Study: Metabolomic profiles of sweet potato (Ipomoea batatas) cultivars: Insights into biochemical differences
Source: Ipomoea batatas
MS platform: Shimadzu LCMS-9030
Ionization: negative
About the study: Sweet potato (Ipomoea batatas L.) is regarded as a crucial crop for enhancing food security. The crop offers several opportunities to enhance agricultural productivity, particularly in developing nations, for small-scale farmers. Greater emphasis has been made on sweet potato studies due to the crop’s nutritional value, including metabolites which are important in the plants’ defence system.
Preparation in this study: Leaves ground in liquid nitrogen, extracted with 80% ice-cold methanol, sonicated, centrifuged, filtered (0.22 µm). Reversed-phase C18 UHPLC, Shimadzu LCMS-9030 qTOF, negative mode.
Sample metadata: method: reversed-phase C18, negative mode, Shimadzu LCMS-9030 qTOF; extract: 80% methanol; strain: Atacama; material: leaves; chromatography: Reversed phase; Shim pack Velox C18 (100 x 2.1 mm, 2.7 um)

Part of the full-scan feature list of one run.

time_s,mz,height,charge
707,330.8086,1.2e3,-
707,334.8639,1.1e3,-
707,554.7202,2.6e3,-
707,328.8306,2.2e3,-
707,335.8621,1.7e3,-
707,318.7988,1.1e3,-
708,340.8358,3.2e3,-
708,278.8534,1.2e3,-
708,460.7984,1.1e3,-
708,300.8330,2.2e3,-
708,376.8512,1.6e3,-
708,386.8419,4.0e3,1
708,196.8852,2.6e3,-
708,414.7549,1.7e3,-
708,484.8026,1.6e3,-
708,395.7824,1.4e3,-
708,326.8307,3.0e3,-
709,424.7842,3.2e3,-
709,298.8351,3.8e3,-
709,344.8290,1.2e3,-
709,264.8736,1.9e3,-
709,356.8320,1.1e3,-
710,408.7917,1.5e3,-
710,309.8653,1.4e3,-
710,396.7889,1.8e3,-
710,476.7765,1.8e3,-
710,306.8681,1.5e3,-
710,502.7627,1.3e3,-
710,464.7758,1.1e3,-
711,310.8629,2.1e3,-
711,330.8121,1.1e3,-
711,338.8736,1.6e3,-
711,328.8300,1.3e3,-
711,492.7716,1.9e3,-
711,252.8297,1.2e3,-
711,136.8625,1.1e3,-
712,136.9095,1.5e3,-
712,307.8575,3.0e3,-
712,170.8706,1.4e3,-
713,134.8650,2.7e3,-
714,132.8674,2.3e3,-
729,135.0449,1.1e3,-
735,162.8388,2.3e3,-
741,160.8418,2.5e3,-
